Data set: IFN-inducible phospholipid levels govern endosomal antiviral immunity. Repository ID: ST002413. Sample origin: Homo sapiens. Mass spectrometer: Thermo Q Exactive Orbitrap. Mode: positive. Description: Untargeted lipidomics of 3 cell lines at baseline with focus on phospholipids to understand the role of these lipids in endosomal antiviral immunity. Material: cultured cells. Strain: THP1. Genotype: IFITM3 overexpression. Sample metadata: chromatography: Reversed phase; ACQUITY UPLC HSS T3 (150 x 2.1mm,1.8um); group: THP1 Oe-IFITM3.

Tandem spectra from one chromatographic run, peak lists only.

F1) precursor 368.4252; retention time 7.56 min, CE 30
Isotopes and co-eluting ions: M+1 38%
peakList = [(57.0709,13),(59.0613,12),(92.0761,23),(101.0604,30),(104.9930,14),(107.9671,19),(108.9198,11),(111.0443,29),(129.0550,22),(147.0629,15),(235.9191,12),(268.2626,13),(311.9029,13),(362.9099,12),(368.4246,100)]

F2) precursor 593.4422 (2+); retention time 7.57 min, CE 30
peakList = [(89.0604,100),(101.5664,13),(120.8167,13),(123.2255,14),(133.0863,58),(155.0994,15),(438.2033,15),(441.2273,15),(595.3812,17),(769.9714,13),(1083.6241,15),(1091.3198,15),(1181.3154,15)]

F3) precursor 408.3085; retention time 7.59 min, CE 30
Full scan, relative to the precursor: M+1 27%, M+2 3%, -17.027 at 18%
peakList = [(59.0612,24),(69.0835,10),(81.0192,100),(86.9675,9),(94.0269,41),(136.0733,14),(169.8542,10),(178.1211,11),(206.1519,11),(250.1778,65),(251.1816,14),(266.1723,22)]

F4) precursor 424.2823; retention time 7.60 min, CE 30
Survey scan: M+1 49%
peakList = [(59.0612,100),(88.1125,76),(89.0601,66),(318.7559,62)]

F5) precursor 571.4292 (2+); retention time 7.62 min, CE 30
peakList = [(81.6109,16),(85.1020,22),(88.1127,15),(89.0605,100),(92.0761,36),(103.9618,17),(121.9770,15),(133.0863,89),(153.2495,19),(161.4044,17),(177.1119,52),(301.5403,17),(350.1564,18),(365.5395,21),(373.8573,21),(631.5786,18),(885.0417,19),(1128.7570,21)]

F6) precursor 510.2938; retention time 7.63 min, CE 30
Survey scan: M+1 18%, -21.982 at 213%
peakList = [(50.9282,23),(59.0613,69),(63.9090,21),(83.9296,22),(89.0604,48),(92.0790,57),(125.0415,23),(167.9789,79),(449.2415,100),(451.2563,31)]

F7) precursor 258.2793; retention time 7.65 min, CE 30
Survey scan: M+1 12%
peakList = [(58.0661,17),(80.9482,4),(98.9759,100),(114.9828,8),(116.9861,44),(117.0224,5),(134.9966,13),(140.0020,11),(153.9663,5),(158.0120,17),(158.9722,17),(159.0079,6),(175.9851,9),(176.0231,11),(176.9832,25),(177.0435,14),(177.9812,4),(256.2635,10),(258.2790,43)]

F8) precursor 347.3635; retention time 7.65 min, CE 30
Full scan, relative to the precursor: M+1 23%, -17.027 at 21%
peakList = [(92.0751,34),(92.0803,39),(118.1230,100),(120.9961,24),(175.9975,20),(230.2474,48),(243.7746,19),(249.8453,19)]

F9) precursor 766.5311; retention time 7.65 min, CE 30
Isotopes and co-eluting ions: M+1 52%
peakList = [(89.0602,100),(92.0782,81),(186.1036,48),(574.9306,56)]

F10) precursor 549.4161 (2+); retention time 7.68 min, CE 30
peakList = [(85.1019,16),(85.5825,13),(89.0603,100),(92.0776,37),(100.3618,16),(103.2994,13),(128.7752,14),(133.0859,61),(133.5626,14),(136.9406,30),(146.8338,13),(172.2840,14),(184.0725,18),(266.2750,17),(268.6768,13),(294.0348,15),(297.4378,15),(551.3533,30),(563.1276,17),(609.1747,14),(632.4564,16),(717.3088,18)]

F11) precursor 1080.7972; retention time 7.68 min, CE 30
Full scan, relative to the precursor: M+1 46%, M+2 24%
peakList = [(89.0603,100),(116.9878,18),(119.8859,18),(121.1401,22),(133.0856,24),(335.0531,21),(408.2892,25),(708.2316,21),(976.6643,27)]

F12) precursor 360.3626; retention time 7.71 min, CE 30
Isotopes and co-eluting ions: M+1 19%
peakList = [(57.0707,100),(70.0772,20),(91.0548,32),(104.9930,28),(106.0819,18),(132.1381,25),(149.0226,46),(150.9043,17),(258.2796,35),(360.3612,89)]

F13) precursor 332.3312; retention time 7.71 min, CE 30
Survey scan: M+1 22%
peakList = [(58.0657,16),(85.9175,16),(88.1135,16),(91.0552,29),(92.0748,16),(92.0796,31),(101.9167,19),(104.1078,14),(106.8882,17),(118.1228,22),(126.8617,16),(230.2483,47),(240.2683,25),(268.0211,17),(320.9850,22),(332.3298,100)]

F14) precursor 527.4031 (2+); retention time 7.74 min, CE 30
peakList = [(85.1018,20),(89.0602,100),(90.6448,18),(92.0773,29),(95.4233,18),(102.1279,20),(121.6067,19),(133.0862,68),(177.1115,29),(203.2546,24),(251.9329,20),(270.3132,22),(272.1121,21),(502.2970,22),(533.8807,25),(652.0771,27),(673.0629,23),(779.0826,21),(957.8293,23)]

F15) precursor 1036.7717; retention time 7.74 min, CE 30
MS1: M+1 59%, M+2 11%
peakList = [(87.0444,47),(89.0602,100),(90.9542,48),(92.0774,72),(133.0865,52),(149.9447,52),(170.0220,45),(220.1810,48),(365.7794,53),(966.0812,53),(986.3351,52)]

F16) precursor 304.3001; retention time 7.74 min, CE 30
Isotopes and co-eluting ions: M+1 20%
peakList = [(51.9722,17),(74.9824,20),(91.0550,29),(92.0782,27),(104.9927,23),(138.0307,23),(212.2380,27),(229.0400,21),(240.2315,26),(241.2337,29),(304.2992,100)]

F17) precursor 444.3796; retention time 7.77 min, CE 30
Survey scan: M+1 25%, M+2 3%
peakList = [(59.0613,100),(202.8638,4),(336.3398,4),(439.7552,5)]

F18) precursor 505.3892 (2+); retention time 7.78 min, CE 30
peakList = [(70.5573,27),(77.8985,29),(79.9045,27),(89.0604,100),(101.5922,25),(133.0858,61),(162.1514,31),(177.1114,44),(186.9179,29),(507.3288,96)]

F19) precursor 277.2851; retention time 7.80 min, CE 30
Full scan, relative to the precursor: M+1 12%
peakList = [(57.0708,20),(77.9745,9),(85.9029,7),(92.0751,18),(92.0804,14),(98.9759,100),(112.8961,12),(116.9864,51),(132.1386,51),(146.1539,100),(149.0232,94),(150.0263,13),(153.9671,15),(158.0124,12),(158.9722,24),(176.0232,21),(176.9831,33),(177.0435,23),(177.9791,10),(194.9939,23),(195.9882,14),(213.9989,10)]

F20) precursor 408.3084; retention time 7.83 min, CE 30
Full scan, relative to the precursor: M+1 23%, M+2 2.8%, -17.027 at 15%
peakList = [(54.0473,9),(59.0611,19),(81.0192,100),(94.0269,33),(150.0886,14),(250.1779,61)]

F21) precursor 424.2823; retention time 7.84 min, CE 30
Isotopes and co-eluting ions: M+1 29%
peakList = [(55.0177,39),(59.0614,100),(88.1125,58),(89.0602,52),(90.8944,42),(127.9791,40),(296.0695,45),(393.4714,53)]

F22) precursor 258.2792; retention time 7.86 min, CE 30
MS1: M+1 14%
peakList = [(58.0661,16),(96.9226,5),(98.9759,100),(114.9831,5),(116.9862,52),(117.0224,5),(134.9964,11),(135.0327,4),(135.9564,4),(140.0016,11),(153.9677,5),(158.0125,23),(158.9728,17),(159.0071,7),(159.0325,4),(175.9851,9),(176.0232,11),(176.9829,34),(177.0434,13),(194.9919,5),(256.2635,10),(258.2792,29)]

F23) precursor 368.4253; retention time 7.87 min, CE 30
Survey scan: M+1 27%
peakList = [(71.0862,19),(92.0793,25),(101.0602,21),(102.1282,20),(129.0547,26),(368.4241,100)]

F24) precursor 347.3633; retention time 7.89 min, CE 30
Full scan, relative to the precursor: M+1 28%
peakList = [(56.9122,16),(92.0791,34),(99.9591,19),(105.9707,18),(118.1232,100),(230.2481,70),(290.9569,18),(304.3055,19)]

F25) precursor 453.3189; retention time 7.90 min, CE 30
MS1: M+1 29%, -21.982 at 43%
peakList = [(59.0613,100),(198.0976,27),(360.9249,30),(453.3196,71)]

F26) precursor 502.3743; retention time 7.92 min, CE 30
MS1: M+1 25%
peakList = [(57.0708,57),(59.0612,100),(71.0863,40),(89.0602,85),(105.0275,43),(166.0271,42),(243.9336,43),(291.7299,41),(424.1125,41)]

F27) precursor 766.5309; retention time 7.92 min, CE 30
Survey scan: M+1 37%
peakList = [(53.6100,67),(65.6387,68),(66.5555,80),(67.9530,78),(68.2736,69),(92.0783,91),(117.7345,100),(142.5302,80),(164.5507,93)]

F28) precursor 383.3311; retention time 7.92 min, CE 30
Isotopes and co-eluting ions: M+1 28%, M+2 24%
peakList = [(59.0613,61),(91.8991,49),(92.0787,76),(136.9402,100),(180.9149,56),(217.9615,52),(383.3309,87)]

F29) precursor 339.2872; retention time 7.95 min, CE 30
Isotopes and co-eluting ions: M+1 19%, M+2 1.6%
peakList = [(59.0612,28),(84.9268,21),(85.8831,21),(92.0785,31),(104.9931,21),(128.9537,29),(137.8409,19),(286.8037,22),(339.2863,100)]

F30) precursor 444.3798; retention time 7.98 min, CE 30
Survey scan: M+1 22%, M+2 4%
peakList = [(59.0613,100),(92.0800,4),(303.7900,5)]

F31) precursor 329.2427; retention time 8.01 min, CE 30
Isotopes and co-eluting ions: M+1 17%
peakList = [(92.0797,100),(159.1043,42),(268.2646,56),(326.3792,67)]

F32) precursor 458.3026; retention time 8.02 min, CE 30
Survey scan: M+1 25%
peakList = [(59.0613,100),(89.0602,28),(92.0801,17),(119.1340,16),(174.0314,19),(192.0412,40),(216.1811,16),(262.2077,15),(267.9469,16),(295.6975,15),(399.0848,17)]

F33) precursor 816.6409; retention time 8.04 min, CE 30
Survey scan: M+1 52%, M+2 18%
peakList = [(70.9619,32),(71.0864,33),(83.1031,29),(85.1022,39),(89.0603,100),(92.0760,35),(97.8859,30),(124.1598,35),(184.0739,45),(417.3022,34)]

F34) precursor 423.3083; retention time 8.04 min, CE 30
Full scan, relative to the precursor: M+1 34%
peakList = [(59.0613,57),(88.1128,100),(92.0764,77),(96.9230,49),(111.9347,48),(171.1374,70),(230.1100,44),(235.7522,53),(325.2197,52),(336.3179,46),(336.7441,45),(341.2379,47)]

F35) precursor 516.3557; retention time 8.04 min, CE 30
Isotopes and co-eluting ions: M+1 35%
peakList = [(53.9301,27),(59.0614,96),(104.9927,38),(112.1293,34),(129.1601,31),(186.9958,46),(192.0417,100),(422.9305,34)]

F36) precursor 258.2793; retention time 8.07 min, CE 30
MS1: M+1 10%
peakList = [(58.0660,14),(92.0768,8),(98.9758,100),(114.9831,4),(116.9862,50),(117.0226,5),(134.9963,14),(135.9567,5),(140.0020,11),(157.9744,4),(158.0132,15),(158.9726,17),(159.0076,6),(175.9853,7),(176.0231,8),(176.9832,31),(177.0186,5),(177.0436,13),(177.9799,6),(193.9948,5),(256.2634,11),(258.2790,30)]

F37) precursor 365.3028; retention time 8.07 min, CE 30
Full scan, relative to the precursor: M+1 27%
peakList = [(57.0708,54),(59.0040,32),(74.0299,34),(92.0769,46),(102.1283,49),(104.9930,100),(118.0252,44),(125.1330,35),(205.0150,41),(365.3032,47)]

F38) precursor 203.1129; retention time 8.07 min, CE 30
peakList = [(57.0708,64),(92.0788,18),(98.9758,76),(101.0088,19),(102.0917,16),(114.9830,41),(116.9863,52),(118.9677,50),(119.0195,56),(120.9656,15),(133.9911,26),(139.9880,15),(141.1022,29),(149.0236,100),(158.9725,21),(159.9696,15),(160.0455,36),(161.0410,32),(163.9688,37),(167.2044,13),(176.9832,43),(177.9813,54),(178.0565,21),(179.0506,21),(179.9779,17),(181.9783,25)]

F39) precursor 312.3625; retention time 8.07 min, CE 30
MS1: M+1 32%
peakList = [(91.0548,22),(126.0738,14),(129.8981,14),(132.8993,12),(312.3612,100)]

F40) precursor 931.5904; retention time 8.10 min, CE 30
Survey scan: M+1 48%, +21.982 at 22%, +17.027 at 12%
peakList = [(67.0552,37),(69.0535,36),(92.0759,100),(95.0859,46),(109.1013,38),(159.9941,40),(387.2893,44),(552.8763,43),(580.2740,39),(653.5465,55)]

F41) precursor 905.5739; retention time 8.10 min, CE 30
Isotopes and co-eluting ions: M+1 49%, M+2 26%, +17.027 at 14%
peakList = [(67.0547,35),(68.0948,28),(71.0864,61),(76.0783,32),(85.1021,32),(95.0857,34),(164.2087,35),(309.3145,34),(311.7608,33),(341.3045,100),(588.1924,39),(620.0430,40)]

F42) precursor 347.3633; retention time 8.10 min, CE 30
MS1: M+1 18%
peakList = [(104.9924,18),(118.1231,100),(119.1264,16),(135.0119,15),(138.0211,16),(147.8236,15),(230.2477,60)]

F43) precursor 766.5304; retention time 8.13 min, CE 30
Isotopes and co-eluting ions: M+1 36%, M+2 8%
peakList = [(75.8806,57),(89.0603,92),(133.0863,100),(184.0734,92),(314.6762,74),(460.2320,72),(462.4294,75)]

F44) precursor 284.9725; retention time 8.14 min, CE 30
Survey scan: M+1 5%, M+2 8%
peakList = [(57.0709,37),(58.0660,81),(103.9047,48),(104.9926,90),(120.9665,100),(157.9930,46),(249.1843,63)]

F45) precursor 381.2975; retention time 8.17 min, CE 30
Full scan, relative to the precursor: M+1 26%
peakList = [(104.9775,42),(106.9011,39),(107.0047,45),(136.9401,100),(189.8007,44),(381.2971,87)]

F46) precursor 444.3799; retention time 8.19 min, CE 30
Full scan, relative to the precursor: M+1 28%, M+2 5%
peakList = [(55.9115,6),(59.0613,100),(71.9785,6),(92.0759,8),(299.9921,7)]

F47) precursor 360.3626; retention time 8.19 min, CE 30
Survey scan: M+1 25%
peakList = [(57.0707,51),(91.9447,44),(132.1383,100),(213.8584,51),(230.2476,60),(258.2798,52),(358.3655,57),(360.3626,81)]

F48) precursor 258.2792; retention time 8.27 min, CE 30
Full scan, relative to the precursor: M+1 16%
peakList = [(58.0659,10),(96.9223,5),(98.9758,100),(116.9861,47),(117.0229,7),(134.9966,17),(135.9564,4),(140.0015,14),(153.9666,6),(158.0125,19),(158.9722,17),(159.0077,5),(159.0327,8),(175.9853,13),(176.0223,16),(176.9829,30),(177.0191,4),(177.0435,11),(177.9811,5),(194.9927,5),(195.0527,5),(256.2631,9),(258.2792,17)]

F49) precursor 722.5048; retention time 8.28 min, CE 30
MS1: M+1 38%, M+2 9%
peakList = [(72.9413,30),(89.0603,100),(97.9283,29),(133.0857,64),(184.0733,85),(536.7841,36)]

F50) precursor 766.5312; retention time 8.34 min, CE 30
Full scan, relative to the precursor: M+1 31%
peakList = [(65.9422,40),(87.1231,43),(89.0602,100),(184.0736,95),(584.2833,54),(611.5614,57)]

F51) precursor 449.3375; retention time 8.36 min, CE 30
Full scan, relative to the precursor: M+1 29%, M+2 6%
peakList = [(59.0613,100)]
